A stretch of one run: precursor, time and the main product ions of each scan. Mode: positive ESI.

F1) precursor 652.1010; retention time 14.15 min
strong (>30%): 100.1185 457.2890 641.9396 269.2326 351.2176 231.2183 322.1964 217.0623 300.2126 641.1392

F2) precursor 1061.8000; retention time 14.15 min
strong (>30%): 1061.7920
medium (5-30%): 157.1189 765.4954 1033.6440 67.0550 789.0808 703.4816 433.0768 917.6208

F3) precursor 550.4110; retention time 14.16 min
strong (>30%): 99.0778 474.1128 278.2101 264.2708 430.2744 464.2350 540.1379 266.2802 439.2484 495.2667

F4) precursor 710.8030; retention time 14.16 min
strong (>30%): 273.2443 669.9724 197.1919 357.0898 647.4919 505.3336 81.0347 600.3986 598.9114 707.9613

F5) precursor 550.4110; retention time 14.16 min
strong (>30%): 88.0833 250.2554 349.1874 509.3587 532.4197 211.1532 509.3208 298.3532 432.8810 171.1237

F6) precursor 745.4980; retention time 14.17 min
strong (>30%): 745.5041
medium (5-30%): 298.1950 669.6771 394.2929 743.5317 725.4943 728.5176 136.0751 621.4289 705.5184

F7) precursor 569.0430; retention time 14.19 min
strong (>30%): 102.1026 117.0986 233.1841 496.8371 471.1378 133.0899 438.8040 553.3600 175.1307 389.2539

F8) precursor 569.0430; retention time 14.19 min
strong (>30%): 389.2505 371.2303 313.2088 430.2946 409.7699 381.2542
medium (5-30%): 322.6998 133.0822 302.1994 313.1990

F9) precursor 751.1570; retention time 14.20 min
strong (>30%): 751.1644
medium (5-30%): 281.1884 117.0939 627.3372 726.8121 603.4739 680.4500 566.4429 186.1281 342.1713

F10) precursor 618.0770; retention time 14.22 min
strong (>30%): 454.2977 187.1141 175.1405 537.3387 153.1651 264.1920 352.7157 64.9784 255.2195
medium (5-30%): 311.3010

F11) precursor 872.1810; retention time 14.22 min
strong (>30%): 872.1782
medium (5-30%): 284.7114 546.3691 844.6009 545.3724 283.1659 582.3874 792.5802 611.7837 845.1171

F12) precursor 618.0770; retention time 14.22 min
strong (>30%): 373.7492 518.8350 563.3859 199.1128 214.0706 561.3925
medium (5-30%): 387.2678 489.8289 295.8882 467.2947

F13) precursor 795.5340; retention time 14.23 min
strong (>30%): 795.5417
medium (5-30%): 614.2148 766.5699 496.3329 425.2006 513.9338 784.4062 341.3395 273.2634 461.2815

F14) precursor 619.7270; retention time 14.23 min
strong (>30%): 448.3946 149.1356 603.4446 271.0717 267.2175 133.0861 590.2944 522.3267 350.2320 182.0928

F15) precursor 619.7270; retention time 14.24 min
strong (>30%): 490.8240 371.2342 431.2421 409.2627 276.2350 565.2748 227.1944 335.1623 538.9002 509.2351

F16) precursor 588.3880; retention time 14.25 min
strong (>30%): 553.5581 406.3098 467.8193 387.2415 547.4201 175.1494 554.8875 126.9789 396.2394 308.1475

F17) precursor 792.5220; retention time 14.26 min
strong (>30%): 792.5259
medium (5-30%): 259.1853 267.8284 616.7360 357.2005 300.1321 524.8870 657.4497 272.1742 497.3318

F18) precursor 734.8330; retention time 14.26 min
strong (>30%): 166.1294 331.1888 507.1100 371.2413 699.4887 243.1573 695.5148 438.7827 505.8246
medium (5-30%): 568.9648

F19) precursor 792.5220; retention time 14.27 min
strong (>30%): 792.5209
medium (5-30%): 653.8004 357.2126 746.5281 117.0931 493.3824 458.2967 473.7874 774.6158 764.5248

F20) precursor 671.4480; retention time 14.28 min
strong (>30%): 580.8712 549.1198 199.1007 583.4081 554.5682 621.4053 654.6238 74.1005 329.2447 331.1956

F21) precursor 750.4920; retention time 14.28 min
strong (>30%): 750.4913 706.2842
medium (5-30%): 722.1533 694.7313 732.4855 705.4985 99.0781 597.5352 728.4855 380.1920

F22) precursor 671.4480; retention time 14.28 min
strong (>30%): 525.3490 630.8801 89.0674 427.3270 59.0493 641.4481 117.0890 389.2499 509.4600 467.8093

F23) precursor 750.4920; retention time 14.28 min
strong (>30%): 750.4894 411.8730 512.4026 669.6824 225.2226 325.2225
medium (5-30%): 534.5072 177.1143 504.3538 209.0448

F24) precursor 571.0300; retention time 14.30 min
strong (>30%): 89.0602 346.2099 509.9132 131.0831 118.0968 189.2004 415.2688 334.3143 553.5496

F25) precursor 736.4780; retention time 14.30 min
strong (>30%): 723.4817 516.3468 81.0368 283.3036 203.1640 172.1408 365.2253 707.1444 621.4184 186.1084

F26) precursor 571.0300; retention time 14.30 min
strong (>30%): 527.2281 317.3152 315.1519 252.2113 371.2455 265.1728 504.1884 100.1107 371.2294 294.1951

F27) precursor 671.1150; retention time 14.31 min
strong (>30%): 210.1487 351.7207 186.1244 379.2318 233.1832 547.3718 621.4246 620.9312 416.0372 582.8865

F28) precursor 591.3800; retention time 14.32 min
strong (>30%): 335.1545 233.1793 450.3373 550.3978 439.3116 115.0791 528.4742 211.0921 386.1665 474.2926

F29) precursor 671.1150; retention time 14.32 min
strong (>30%): 496.3395 583.3783 554.3758 525.3444 612.9456 459.2823 503.3113 233.1624 409.2755 135.1215

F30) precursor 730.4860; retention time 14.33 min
strong (>30%): 401.2453 517.3537 374.2494 655.3777 556.7858 702.4215 390.7695 417.2411 612.9265 673.4333

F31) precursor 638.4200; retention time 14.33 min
strong (>30%): 85.0708 613.4173 233.1839 312.9573 281.1898 525.4761 638.4289 329.2288 431.4205 597.4673

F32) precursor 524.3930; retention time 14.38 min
strong (>30%): 237.1612 227.1064 237.1714 297.1902 297.1754 298.1841 133.0938
medium (5-30%): 279.1799 235.0079 238.1718

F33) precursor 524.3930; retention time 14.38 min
strong (>30%): 237.1646 297.1810 227.1042
medium (5-30%): 227.1144 269.1885 195.1124 299.1907 298.1884 209.1379 489.3105

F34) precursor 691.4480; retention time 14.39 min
strong (>30%): 691.4481
medium (5-30%): 611.4888 679.7391 517.7221 447.3644 517.8326 481.3300
weak (<5%): 673.1042 117.0941 463.3783

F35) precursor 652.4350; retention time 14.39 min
strong (>30%): 425.2839 591.0775 621.4144 89.0611 386.3179 446.9992 552.3533 115.0734 309.3206 610.3526

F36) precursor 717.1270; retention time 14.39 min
strong (>30%): 222.1411 550.4028 379.1603 463.8169 377.2166 611.3632 233.1864 275.1128 652.4296 647.4211

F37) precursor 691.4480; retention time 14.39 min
strong (>30%): 691.4538
medium (5-30%): 59.0476 463.3661 292.1889 663.4590
weak (<5%): 672.7781 268.2366 646.4933 649.3958 677.4512

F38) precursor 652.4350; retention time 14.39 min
strong (>30%): 652.4425 612.4301 117.0966 608.3898 425.2790 629.0781 619.7337 157.1072 429.1089 589.4915

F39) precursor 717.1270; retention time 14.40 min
strong (>30%): 529.4036 372.1830 377.3493 633.4750 197.1549 559.9933 500.4411 253.2127 546.3618 700.6689

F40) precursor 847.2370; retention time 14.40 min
strong (>30%): 847.2396 355.0747
medium (5-30%): 355.0637 371.1118 456.8731 819.1865 231.1570 736.5812 785.7985 526.9592

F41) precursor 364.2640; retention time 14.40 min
strong (>30%): 149.0597 364.2673 132.0131 224.1502 263.0912 266.2000 172.1170 292.1901 281.1972 307.1543

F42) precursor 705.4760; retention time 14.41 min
strong (>30%): 705.4764 549.3723 664.4970 349.2521 505.3408 607.3917 521.4761 390.2675 393.1560 429.3015

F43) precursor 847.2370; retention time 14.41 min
strong (>30%): 847.2468
medium (5-30%): 371.1037 809.2090 301.0703 445.1274 337.2088 692.1190 503.1180 569.3549 736.4125

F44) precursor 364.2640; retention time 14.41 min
strong (>30%): 178.0775 251.0912 111.0448 356.0116 233.1521 215.1196 307.1345 166.1629 235.1384 347.1897

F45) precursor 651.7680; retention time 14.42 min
strong (>30%): 347.1551 503.3264 592.9549 117.0975 117.0727 149.1375 625.0562 222.1354 537.4794 190.1680

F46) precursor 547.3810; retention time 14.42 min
strong (>30%): 305.1392
medium (5-30%): 193.0202 306.1454 297.2603 264.2593 505.3309 268.1133 123.9434 151.0973 236.1010

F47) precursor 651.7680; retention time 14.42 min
strong (>30%): 270.2058 289.0409 223.1373 434.3891 634.6016 438.2844 357.0687 408.7549 165.0994 347.2522

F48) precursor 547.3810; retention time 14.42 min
strong (>30%): 305.1402
medium (5-30%): 547.3742 193.0153 306.1517 377.1246 487.3595 500.3592 293.0895
weak (<5%): 208.9192 306.1277

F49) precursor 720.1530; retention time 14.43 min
strong (>30%): 287.3039 259.1481 336.2285 319.2855 507.9789 216.1311 441.8504 685.6653 432.2779 305.2354

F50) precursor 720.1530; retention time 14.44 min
strong (>30%): 453.3936 572.3483 704.2245 373.7364 524.3329 679.5219 374.1733 657.6599 344.2134 539.3363

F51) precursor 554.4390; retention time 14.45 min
strong (>30%): 281.1916
medium (5-30%): 211.1199 282.2067 210.1487 211.1080 282.1889
weak (<5%): 327.2103 285.1815 471.1907 167.9251

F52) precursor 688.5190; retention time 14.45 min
strong (>30%): 527.3971 327.2592
medium (5-30%): 528.3953 328.2636 581.3984 115.0776 618.4238 328.2458 281.2016 328.2780

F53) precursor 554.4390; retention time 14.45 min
strong (>30%): 281.1894 211.1099 282.1986
medium (5-30%): 509.4767 179.8684 328.2112 128.0741 474.0995 300.3207
weak (<5%): 537.3695

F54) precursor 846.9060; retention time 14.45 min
strong (>30%): 846.9030
medium (5-30%): 259.1682 297.0867 357.2626 731.4780 157.1249 803.6949 766.3238 806.9831 250.1854

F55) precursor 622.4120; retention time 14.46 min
strong (>30%): 622.4200
medium (5-30%): 489.3273 605.6450 521.9632 472.3313 357.2217 474.3063 554.6851 313.1607 81.0355

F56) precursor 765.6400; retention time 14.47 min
strong (>30%): 760.3204 253.1664 505.3412 608.4109 730.6084 728.5962 185.1178 598.1999 724.6542 370.3781

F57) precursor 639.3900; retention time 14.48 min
strong (>30%): 321.1484 495.3206 589.0654 611.3983 440.2693 147.1205 351.2164 596.2888 625.3710 494.3672

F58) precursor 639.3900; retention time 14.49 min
strong (>30%): 607.2891 498.3018 612.3969 297.2461 594.5949 297.2337 554.3525 263.1247 321.3158 113.0640

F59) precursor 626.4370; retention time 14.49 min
strong (>30%): 299.2001 300.2067
medium (5-30%): 299.2132 281.2092 486.3442 282.1959 326.2992 213.1307 274.1447 480.4297

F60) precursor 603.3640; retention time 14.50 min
strong (>30%): 603.3661
medium (5-30%): 563.3246 224.2072 349.1734 281.1819 305.1638 192.9446 331.1986 350.1847 435.2600

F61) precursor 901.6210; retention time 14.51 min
strong (>30%): 901.6098
medium (5-30%): 703.3273 604.5262 620.5530
weak (<5%): 360.2477 856.4355 643.4605 648.5422 885.9927 302.2032

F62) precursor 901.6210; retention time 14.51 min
strong (>30%): 901.6166
medium (5-30%): 207.0830 873.9173 871.6108 867.5845 331.2301 860.1561 270.2787 206.1345 714.6622

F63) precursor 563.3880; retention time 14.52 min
strong (>30%): 282.2839 441.8192 229.1278 182.1056 183.1219 300.2994 323.2434
medium (5-30%): 545.5029 481.1661 221.1245

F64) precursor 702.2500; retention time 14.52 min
strong (>30%): 525.8563 615.2828 563.3867 204.1608 324.8670 325.6516 425.2529 621.4483 115.0779 349.2638

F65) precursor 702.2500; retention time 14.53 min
strong (>30%): 699.0699 411.3111 133.0905 624.4003 143.0748 459.9580 388.3119 364.2602 328.9503 533.3391

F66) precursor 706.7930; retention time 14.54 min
strong (>30%): 663.4655 607.3903 663.4406 616.4392 297.1891 499.3357 117.0961 633.4115 587.4255 446.2888

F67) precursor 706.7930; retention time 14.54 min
strong (>30%): 706.7968 663.4625
medium (5-30%): 473.3132 663.4453 550.6464 450.7704 417.2527 470.2455 689.6670 584.3807

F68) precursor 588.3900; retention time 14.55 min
strong (>30%): 197.1209 175.1444 487.3235 409.7796 211.1377 227.0720 304.1454 186.1276 233.1914 317.1389

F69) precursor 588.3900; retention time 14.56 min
strong (>30%): 342.2231 438.7849 380.7648 570.4062 554.3573 115.0783 157.1279 177.1149 371.2443 100.1139

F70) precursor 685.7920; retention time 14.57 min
strong (>30%): 523.4809 357.0662 478.9550 618.7241 222.0841 418.2772 290.2382 133.0875 247.8828 440.3974

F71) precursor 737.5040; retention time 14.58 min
strong (>30%): 737.5025
medium (5-30%): 371.1888 706.3595 612.9117 675.4848 74.1037 201.1262 399.2003 409.2615 611.3489

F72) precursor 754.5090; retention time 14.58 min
strong (>30%): 487.3243 372.2568 475.3206 234.1623 289.1961 562.3610 297.1810 297.1936 611.9146 214.1340

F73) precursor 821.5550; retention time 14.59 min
strong (>30%): 595.3792 462.4199 571.0666 424.1982 775.5619 234.1453 545.3524 678.2241 576.4235 721.5165

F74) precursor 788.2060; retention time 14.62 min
strong (>30%): 748.9714 449.0844 567.4451 330.1668 788.2054 765.5103 637.6259 123.1192 347.2395 772.7184

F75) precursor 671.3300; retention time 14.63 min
strong (>30%): 58.0389 445.2972 388.2540 229.1466 156.1595 186.1261 288.2457 143.0865 462.2423 626.2721

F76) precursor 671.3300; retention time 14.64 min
strong (>30%): 535.3578 133.0919 446.3101 175.1438 297.2806 533.3415 313.6982 594.9950 388.2560 504.3428

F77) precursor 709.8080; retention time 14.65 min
strong (>30%): 453.3074 627.9568 553.3384 621.4458 607.3790 139.0720 457.3043 409.7709 608.3833 669.4415

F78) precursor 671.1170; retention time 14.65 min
strong (>30%): 221.1608 288.2006 117.0941 444.7857 661.4213
medium (5-30%): 411.3840 431.0901 133.0903 496.3271 99.1182

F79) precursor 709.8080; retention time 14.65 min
strong (>30%): 409.2727 258.2336 299.2131 664.4527 455.9217 117.0849 621.3983 336.1890 611.4126 554.8571

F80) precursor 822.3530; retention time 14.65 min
strong (>30%): 225.1395 123.9411 767.5164 771.7770 405.2859 476.3151 481.2761 762.7943 767.1541 395.9046

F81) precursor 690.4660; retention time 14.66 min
strong (>30%): 583.8997 215.1471 237.1356 679.4894 439.3028 155.0365 183.1445 612.9047 583.3909 282.7974

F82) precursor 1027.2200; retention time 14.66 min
strong (>30%): 1027.2170
medium (5-30%): 806.3288 660.9652 701.3651 726.4854 101.0606 1008.6420 866.5844 359.2224 72.0376

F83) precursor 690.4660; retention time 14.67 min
strong (>30%): 355.2684 438.2979 621.4337 519.8102 534.3623 541.5635 233.1795 583.3716 348.3349 621.4045

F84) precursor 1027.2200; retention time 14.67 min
strong (>30%): 1027.2168
medium (5-30%): 853.2065 997.2147
weak (<5%): 801.5185 443.0959 943.7057 838.2200 219.1180 326.1742 856.5872

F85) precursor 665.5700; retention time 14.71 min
strong (>30%): 665.5735
medium (5-30%): 520.3538 245.1406 647.4586 496.4527 524.4691 641.5834 148.9894 389.2659 609.4216

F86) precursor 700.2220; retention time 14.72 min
strong (>30%): 355.0750 429.0953 371.1014 356.0760
medium (5-30%): 297.0806 355.0878 372.0975 281.0481 223.0686 341.0113

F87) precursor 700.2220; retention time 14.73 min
strong (>30%): 355.0723
medium (5-30%): 371.1086 371.0945 372.1009 281.0626 429.0713 429.0923 356.0804 372.1272 297.0881

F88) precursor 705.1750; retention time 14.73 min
strong (>30%): 705.1847
medium (5-30%): 687.6506 319.3070 609.3942 575.4542 457.2797 677.5042 304.2505 427.2763 623.4288

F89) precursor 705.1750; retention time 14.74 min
strong (>30%): 621.7218 273.1981 232.1681 416.7861 664.4579 425.3171 407.3961 361.9857 210.1635 635.9163

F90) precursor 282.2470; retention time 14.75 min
strong (>30%): 134.0956 130.0846 197.0909 240.2346 241.1308
medium (5-30%): 81.0696 124.0877 196.9837 211.0915

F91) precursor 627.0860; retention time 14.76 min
strong (>30%): 437.2778 156.0925 587.5568 99.0432 250.9053 381.3117 200.1956 327.2022 380.2363 487.3187

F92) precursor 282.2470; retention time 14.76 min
strong (>30%): 268.2057 212.1109 204.0623 134.0996 277.0316 201.0555 164.1133 201.0906 98.9831 133.0851

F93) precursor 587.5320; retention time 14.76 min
strong (>30%): 419.2325 520.3278 115.0767 207.1331 206.1633 439.5331 546.4634 545.3912 547.4139 546.3333

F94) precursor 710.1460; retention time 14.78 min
strong (>30%): 692.3977 670.4531 371.2579 523.8416 545.3748 236.1271 670.9599 215.1366 553.8618 299.2071

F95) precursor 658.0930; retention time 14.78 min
strong (>30%): 420.8710 459.2823 601.5685 381.9569 254.2253 305.1739 283.1784 389.2526 460.3017 113.0542

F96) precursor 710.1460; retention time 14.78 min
strong (>30%): 526.7197 206.1388 438.2764 679.4819 675.6599 325.1464 389.2610 381.2519 439.2800 602.3826

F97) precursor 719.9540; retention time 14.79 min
strong (>30%): 447.1528 491.8245 177.1093 491.4283 526.8464 703.7255 704.1987 186.1261 415.9382 692.1049

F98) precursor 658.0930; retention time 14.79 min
strong (>30%): 459.2755 177.1182 617.5651 223.1194 318.9045 163.1082 283.1793 606.4166 415.2299 329.1329

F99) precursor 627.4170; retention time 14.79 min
strong (>30%): 269.1655 215.1501 444.2280 610.5911 89.0626 620.3997 409.2575 287.9554 610.0637 371.2445

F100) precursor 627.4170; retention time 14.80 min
strong (>30%): 610.5822 186.1223 501.3205 157.1186 165.1382 307.2614 117.0920 253.1609 133.0835 89.0589

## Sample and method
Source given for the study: cover crops
Preparation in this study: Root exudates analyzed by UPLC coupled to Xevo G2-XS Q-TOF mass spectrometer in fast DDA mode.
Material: root exudate
Project: CoverCrop RootExudates LCMS/MS DDA
